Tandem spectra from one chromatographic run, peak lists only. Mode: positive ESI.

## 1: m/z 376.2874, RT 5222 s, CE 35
341.1422[1000]  358.1817[280]  359.1132[260]  335.1225[175]  270.8591[84]  367.0431[60]  290.1027[36]  281.2531[36]  327.2943[36]  148.9597[31]

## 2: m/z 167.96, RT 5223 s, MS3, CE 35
125.9692[1000]  149.9193[715]  109.9223[375]  137.9757[244]  126.9275[157]  108.5857[87]  107.7967[71]  81.5799[60]  122.1021[60]  85.1490[46]  99.0970[45]  139.9288[40]  97.9682[38]

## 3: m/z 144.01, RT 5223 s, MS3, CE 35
126.0435[1000]

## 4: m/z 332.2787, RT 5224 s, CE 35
279.2985[1000]  315.3868[799]  320.3713[718]  269.1588[632]  239.0612[552]  309.7205[507]  290.9162[490]  123.0736[471]  184.8392[432]  195.0681[421]  170.0366[301]  301.2712[280]  297.0249[264]  304.6910[258]  254.1643[232]  139.0416[214]  272.2557[211]  294.2547[211]  265.1504[193]  152.9890[175]  283.8832[160]  283.1542[153]  169.2047[142]  133.8773[138]  170.8932[131]  287.1919[127]  98.9973[117]  236.8562[106]  183.0292[106]  296.1975[105]  135.1293[88]  241.2220[74]  160.7960[66]  188.9326[59]  132.9823[59]

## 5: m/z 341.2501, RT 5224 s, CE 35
325.2344[1000]  137.0432[33]

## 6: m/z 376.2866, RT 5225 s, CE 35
341.1339[1000]  358.1918[566]  335.0172[452]  359.0745[412]  345.0497[384]  241.1049[233]  327.0998[206]  309.2649[205]  316.2483[171]  253.3186[165]  281.2912[147]  271.1216[117]  158.9680[111]  308.3438[103]  249.2270[96]  242.8966[86]  228.0359[84]  283.1533[80]  181.9804[59]  352.7148[54]  163.0475[52]  196.8026[45]  318.2273[44]  322.3605[43]  199.0978[42]  225.9350[41]  341.7639[37]  168.8215[35]  367.1864[32]  209.1900[32]

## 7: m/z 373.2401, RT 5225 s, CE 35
355.3087[1000]  354.4265[543]  265.2109[318]  279.3226[294]  339.4172[222]  306.1808[134]  278.1366[99]  213.1538[92]  229.2285[84]  154.8279[82]  173.0791[82]  273.2982[74]  324.1083[69]  259.3001[69]  319.3792[68]  290.3130[66]  356.1166[53]  145.0905[52]  217.0824[51]  247.1185[51]  241.2143[51]  330.2986[50]  340.9714[49]  343.2489[49]  286.1959[45]  306.9767[44]  303.2827[43]  288.6978[42]  269.2071[38]  255.0331[36]  298.2048[36]  300.0309[34]  117.1079[32]

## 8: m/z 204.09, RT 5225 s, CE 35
167.8881[1000]  143.9381[961]  113.9838[544]  126.0014[541]  186.0990[507]  137.9422[198]  156.0378[167]  95.9713[145]  145.0853[95]  149.9769[66]  126.9928[61]  162.0125[41]  187.0098[41]  84.0327[41]  162.8919[34]

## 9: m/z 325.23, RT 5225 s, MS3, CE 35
307.3052[1000]  247.1502[295]  159.0631[277]  279.0967[274]  297.0948[222]  211.2037[189]  142.8111[176]  171.2536[160]  185.1226[159]  209.1864[92]  249.3898[74]

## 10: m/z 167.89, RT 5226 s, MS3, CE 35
125.9082[1000]  149.9548[699]  109.9925[439]  137.9990[163]  126.9545[142]  122.0062[41]  108.0519[33]  108.8681[31]

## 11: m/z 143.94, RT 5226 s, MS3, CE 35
126.0102[1000]

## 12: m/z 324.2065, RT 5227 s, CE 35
268.2122[1000]

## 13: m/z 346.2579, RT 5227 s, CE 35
328.1002[1000]  279.2135[804]  328.9733[609]  251.1169[542]  315.1557[387]  275.2370[373]  293.1982[310]  227.1196[250]  209.0541[246]  305.0466[201]  265.1173[196]  269.0950[196]  237.2466[194]  203.0858[162]  200.0434[133]  310.0945[130]  235.1690[123]  221.1941[122]  211.1164[117]  253.2409[115]  297.2061[114]  177.0224[99]  167.1511[97]  191.1742[97]  206.8689[93]  309.0118[90]  299.8524[83]  233.1264[80]  301.1732[64]  304.2039[62]  161.0031[59]  266.9694[56]  106.8694[50]  110.8884[40]  194.8709[40]  178.9144[32]

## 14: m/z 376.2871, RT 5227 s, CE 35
341.3185[1000]  359.1452[235]  358.4203[211]  344.8271[173]  333.3047[76]  334.9670[61]  149.1319[52]  340.3845[45]  349.8171[41]  265.1990[41]  364.6759[36]  183.0500[32]  245.0748[31]

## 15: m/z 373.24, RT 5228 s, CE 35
355.1816[1000]  279.2480[387]  265.2535[111]  273.2905[87]  337.3662[61]  330.0341[47]  310.9515[43]  159.1400[43]  327.1387[40]  283.0605[39]  342.0220[36]  285.0416[36]  161.1376[36]  261.0257[36]  324.3269[34]

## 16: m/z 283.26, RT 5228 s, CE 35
265.2883[1000]  247.1606[386]  225.0841[156]  239.2234[141]  108.9672[106]  223.2755[86]  183.0270[72]  101.0446[67]  163.0580[59]  149.0403[55]  228.9387[52]  123.0382[43]  248.1145[43]  168.9467[42]  205.0842[40]  195.0215[37]  274.3240[36]  151.0236[33]  213.0490[32]  207.0354[32]  237.1174[32]  181.0547[31]  115.0067[31]  125.0517[30]

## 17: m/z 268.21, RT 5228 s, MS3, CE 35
212.1560[1000]  252.1779[73]

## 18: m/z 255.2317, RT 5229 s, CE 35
237.1909[1000]  219.1791[211]  130.1102[55]  115.1377[38]

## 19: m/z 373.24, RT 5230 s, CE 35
355.2569[1000]  265.2624[270]  281.3029[233]  279.3008[206]  331.9176[99]  327.0952[94]  273.3392[82]  356.4160[76]  319.2167[74]  210.9257[74]  337.3287[69]  245.1343[64]  172.9787[63]  311.2783[55]  325.3802[41]  175.0042[40]  146.9867[33]  294.9451[33]  257.2470[31]

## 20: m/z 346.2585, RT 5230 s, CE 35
279.2104[1000]  264.7319[692]  314.8325[625]  327.8007[578]  310.2470[563]  329.3506[393]  256.1946[285]  137.0998[283]  310.9240[281]  317.9293[246]  197.0913[239]  304.8667[234]  219.0580[233]  227.1534[218]  251.2419[209]  211.1648[208]  293.1324[203]  168.9919[198]  170.8930[193]  252.9607[181]  294.9442[169]  154.8944[167]  261.2882[166]  275.0870[154]  151.0232[146]  192.9382[144]  184.2091[135]  242.9958[131]  239.8125[126]  110.9973[125]  320.6523[120]  174.9229[116]  271.0851[116]  281.0320[106]  183.1284[100]  269.9531[93]

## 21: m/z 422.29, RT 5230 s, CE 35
404.2373[1000]  265.2123[922]  337.3339[462]  280.1104[393]  373.2547[349]  387.2959[306]  405.1118[306]  273.2660[270]  190.9636[251]  401.7697[236]  390.9767[227]  355.4307[223]  368.9799[206]  357.3605[192]  261.2421[180]  121.1109[173]  363.1993[164]  163.1264[160]  199.0969[147]  177.1900[122]  381.4215[111]  196.9845[109]  362.1817[103]  251.1265[90]  254.2991[88]  340.2138[86]  150.8381[82]  219.0528[81]  158.8662[74]  380.6996[72]  185.0860[71]  211.1848[68]  225.2384[68]  338.7913[64]  161.2040[56]  229.2609[53]

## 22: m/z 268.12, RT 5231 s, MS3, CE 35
212.0723[1000]  252.1199[57]

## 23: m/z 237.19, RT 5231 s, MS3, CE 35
219.2010[1000]  135.2683[91]  163.0010[88]  140.9895[52]  191.4261[45]  108.9674[41]  177.0836[38]  149.1549[36]  123.1136[31]

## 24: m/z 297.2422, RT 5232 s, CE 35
279.1753[1000]  261.0655[118]  239.0789[83]  243.0462[65]  211.1138[34]  225.0685[31]  197.1343[30]

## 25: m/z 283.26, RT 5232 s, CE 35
265.2534[1000]  247.1705[294]  225.1224[174]  135.0733[55]  239.2051[53]  109.0292[41]  149.0756[40]  183.1352[37]  121.0230[34]  122.9685[32]  164.9884[31]

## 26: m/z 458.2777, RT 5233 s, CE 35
440.0154[1000]  412.2094[643]  427.3774[462]  441.1581[421]  381.2536[360]  262.9195[180]  368.2514[153]  398.7876[146]  325.2662[131]  404.6815[97]  403.6660[84]  391.0989[65]  402.2151[60]  296.2646[47]  367.3864[42]

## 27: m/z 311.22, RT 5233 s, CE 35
293.2620[1000]  275.2098[113]  252.8990[85]  225.1995[44]  211.0899[40]  137.0377[31]

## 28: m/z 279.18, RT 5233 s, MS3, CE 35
261.2518[1000]  243.2298[687]  221.2398[338]  95.0214[176]  148.9979[159]  203.0889[151]  121.0033[151]  183.1401[149]  133.1119[146]  119.0498[121]  137.0934[104]  209.1377[98]  111.0984[91]  189.0844[90]  201.2344[82]  237.1879[81]  167.2718[79]  196.8666[77]  123.0715[76]  163.0977[71]  147.0128[64]  161.0853[52]  173.0941[51]  233.5821[50]  249.1089[49]  175.2113[47]  84.9673[44]  98.9404[42]  135.0585[41]  109.1069[41]  187.1179[39]  159.0379[37]  169.1306[36]  251.1479[36]  152.8750[36]  205.0221[33]

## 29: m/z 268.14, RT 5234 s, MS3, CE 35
212.0589[1000]  252.0853[76]

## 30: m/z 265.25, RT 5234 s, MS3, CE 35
247.2427[1000]  165.1155[767]  222.6189[449]  128.1985[272]  134.9984[266]  149.1141[221]  169.1073[204]  176.9732[191]  207.2506[143]  151.1298[115]  221.0101[104]  163.0888[95]  201.2084[81]  191.3461[36]

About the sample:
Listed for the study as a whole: food metagenome, blank sample
Mass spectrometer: LTQ-FT (Thermo Fisher Scientific)
Sample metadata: organism: food metagenome; food: Lactic acid bacteria beverages
Study: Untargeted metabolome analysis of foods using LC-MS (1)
